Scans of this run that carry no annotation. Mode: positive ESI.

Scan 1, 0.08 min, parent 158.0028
125.002 100
106.992 51
97.008 41
78.997 11
128.951 7
55.935 5
146.961 4
135.945 4
158.003 2

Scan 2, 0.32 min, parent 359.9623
208.014 100
122.924 46
124.923 11
192.040 9
190.912 5
191.982 4
209.017 3
206.886 3

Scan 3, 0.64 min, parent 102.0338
56.965 100
79.018 64
88.023 23
84.960 12
70.013 11
55.055 4
60.045 3
57.070 2
60.958 2
91.023 2
83.049 2

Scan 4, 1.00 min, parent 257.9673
234.952 100
58.066 13
257.968 11
252.962 6
248.940 6
235.951 5
240.018 5
123.117 5
84.960 4
230.070 2
230.930 2
89.060 2

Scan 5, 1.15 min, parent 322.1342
303.141 100
304.144 26
322.132 9
164.071 4
233.070 4
277.096 4
304.006 4
182.081 3
207.054 3
163.028 3
263.135 2

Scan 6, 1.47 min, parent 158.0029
125.003 100
97.008 42
106.992 41
128.951 8
78.997 8
55.935 7
146.961 6
97.065 5
135.945 4
56.965 3
112.112 3
153.956 3
84.960 3
69.070 2
125.961 2
112.076 2

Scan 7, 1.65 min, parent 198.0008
174.985 100
198.001 34
156.974 7
84.960 7
139.073 5
179.990 4
56.965 3
175.955 3
180.101 2
125.002 2
175.984 2

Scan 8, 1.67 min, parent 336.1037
303.141 100
233.070 49
304.144 30
251.080 28
336.106 27
207.054 18
163.028 16
177.043 16
221.070 12
277.095 12
133.017 10
234.073 10
290.896 8
247.085 7
189.043 7
294.918 6
308.907 6
252.083 5
56.965 5
265.096 5
203.059 4
291.111 4
151.028 4
119.002 4
195.054 3
145.017 3
181.038 3
278.098 2

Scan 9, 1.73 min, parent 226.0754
203.059 100
56.965 59
221.070 58
184.969 49
158.118 10
185.048 9
72.960 7
84.960 6
203.938 6
90.977 6
174.985 6
204.063 4
125.071 4
208.944 4
164.071 4
207.985 4
214.075 3
126.091 3
97.065 3
203.022 3
55.055 3
179.089 3
157.017 3
175.028 3
222.073 2

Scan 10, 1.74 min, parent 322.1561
303.141 100
304.144 30
322.155 17
158.118 13
277.095 4
232.086 4
214.075 3
305.145 3
299.090 2
159.121 2

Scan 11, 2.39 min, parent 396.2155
396.218 100
193.065 39
123.023 10
149.039 9
219.081 9
121.008 6
205.091 6
147.023 6
194.068 5
263.107 5
307.133 4
137.039 4
131.028 2

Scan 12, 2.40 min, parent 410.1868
410.185 100
233.070 36
207.054 22
277.096 20
251.080 17
163.028 14
189.043 12
365.149 11
205.091 9
321.122 8
234.073 6
259.085 6
278.099 4
145.017 3
366.153 3
303.110 3
351.189 3
252.083 3
119.002 3
193.065 3
208.058 3
181.038 2
100.991 2
322.125 2
56.965 2
190.047 2

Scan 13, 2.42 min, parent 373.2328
89.060 100
133.086 39
90.063 31
134.089 21
177.112 6
178.115 5
91.064 5
87.044 4
135.090 4

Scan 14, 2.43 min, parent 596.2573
409.174 100
233.070 21
277.095 13
251.080 10
207.054 10
365.148 9
410.177 8
321.122 6
89.060 6
163.028 5
189.043 5
259.085 4
205.091 4
133.086 4
303.110 3
227.104 2

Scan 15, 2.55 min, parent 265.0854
242.070 100
260.080 100
200.059 93
182.049 50
218.070 12
261.083 5
224.059 5
243.073 4
56.965 4
201.063 4
221.065 2

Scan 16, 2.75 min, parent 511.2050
511.207 100
233.070 21
207.054 17
163.028 12
251.080 11
277.095 10
189.043 9
409.175 8
249.117 6
221.070 4
177.044 4
145.017 3
321.122 3
453.201 3
247.085 3
119.002 3
259.084 2
365.148 2
56.965 2
303.110 2
100.991 2
291.111 2
133.017 2
181.039 2
203.059 1
335.137 1
268.091 1
265.096 1

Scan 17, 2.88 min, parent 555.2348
555.231 100
233.070 21
207.054 18
163.028 13
277.095 10
251.080 10
189.043 7
453.200 4
177.043 3
119.002 3
221.070 3
247.085 2
303.110 2
271.128 2
181.038 2
497.230 2
145.017 2
56.965 2
485.302 2
321.122 2
259.085 2
100.991 2
291.110 1
409.171 1
133.016 1
203.058 1
365.144 1
265.094 1

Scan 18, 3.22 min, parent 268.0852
245.070 100
227.059 48
263.080 41
171.033 6
209.048 6
189.043 5
246.073 4
262.125 2
228.062 2

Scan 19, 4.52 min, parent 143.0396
79.018 100
120.024 50
84.960 40
88.023 37
70.013 18
97.008 11
56.965 10
102.970 8
138.034 4
102.013 4
120.981 4
78.997 2

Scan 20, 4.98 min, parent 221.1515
174.985 100
198.001 41
176.143 29
90.977 21
221.152 20
156.974 10
204.109 8
121.089 6
56.965 6
179.990 5
161.133 4
175.984 4
218.106 4
175.027 4
95.085 3
195.103 3
199.002 3
134.996 3
116.986 3
105.070 3
93.070 2
81.070 2
119.086 2
121.101 2
98.975 2

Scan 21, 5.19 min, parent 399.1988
353.167 100
56.965 61
335.156 25
371.178 25
373.136 11
354.170 8
287.189 7
269.178 5
95.049 4
317.144 4
289.205 4
57.070 3
391.147 3
74.976 3
203.143 3
159.117 3
364.130 3
71.086 2
376.184 2
81.070 2
374.135 2
271.194 2

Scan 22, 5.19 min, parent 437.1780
391.146 100
373.136 19
414.163 17
409.157 12
392.150 9
432.174 5
396.151 4
337.112 3
415.167 2

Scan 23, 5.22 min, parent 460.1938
391.146 100
373.135 18
414.162 15
409.157 10
392.149 9
396.151 5
337.112 3

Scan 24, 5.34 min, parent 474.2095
405.162 100
387.151 42
428.178 13
423.173 9
406.165 8
410.167 6
369.140 5
351.128 4
388.155 3

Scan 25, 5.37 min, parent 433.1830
405.162 100
387.152 69
387.653 11
423.173 11
378.146 11
406.165 10
133.065 9
351.128 7
369.140 7
388.154 6
134.068 5
428.178 4
396.157 4
410.167 2

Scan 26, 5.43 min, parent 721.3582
405.162 100
387.151 23
601.360 17
89.060 15
423.172 14
406.165 8
250.990 7
583.348 6
133.086 6
232.979 5
699.323 5
87.044 5
411.252 4
81.070 4
351.132 4
447.187 3
133.101 3
95.086 3
93.070 3

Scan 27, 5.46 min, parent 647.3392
271.121 100
289.132 50
583.298 26
565.287 19
245.142 16
253.111 12
259.128 10
433.233 9
89.060 8
227.132 8
272.125 5
584.303 4
133.086 4
335.165 4
243.127 3
263.154 3
601.304 3
307.141 3
87.044 2
290.133 2
56.965 2

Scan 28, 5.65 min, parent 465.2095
419.177 100
401.167 45
442.195 15
437.189 12
420.181 10
424.181 8
383.156 6
460.206 6
365.143 5
227.200 5
402.169 3
89.060 3
443.195 2
95.086 2

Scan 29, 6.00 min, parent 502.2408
433.193 100
415.183 93
397.172 13
451.204 11
456.209 9
434.197 8
416.186 8
379.159 8
89.059 5
438.199 5
133.086 3

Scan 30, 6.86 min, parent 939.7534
339.221 100
357.232 76
321.210 37
639.488 30
340.224 7
375.242 6
358.235 5
640.491 4
322.213 3

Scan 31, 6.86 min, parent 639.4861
339.221 100
357.232 62
321.210 45
639.495 7
340.225 7
95.087 7
257.227 6
579.315 6
93.071 6
119.087 6
81.071 6
459.272 5
131.086 5
519.293 5
89.061 5
399.251 5
133.103 4
159.117 4
145.101 4
358.236 4
107.087 4
105.072 4
147.117 4
121.103 4
173.133 4
375.242 4
91.056 4
67.056 4

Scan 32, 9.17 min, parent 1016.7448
227.201 100
199.169 17
255.232 16
228.204 5
89.060 3
57.070 3
95.085 2

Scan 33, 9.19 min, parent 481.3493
481.348 100
227.200 17
318.065 13
202.965 11

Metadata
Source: Homo sapiens
Mass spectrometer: Q Exactive
Study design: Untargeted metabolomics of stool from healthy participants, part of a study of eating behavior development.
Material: stool
Extract: ethanol-water (9:1)
Clinical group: healthy
Method: C18 RP-UHPLC, Q Exactive, positive mode
Dataset: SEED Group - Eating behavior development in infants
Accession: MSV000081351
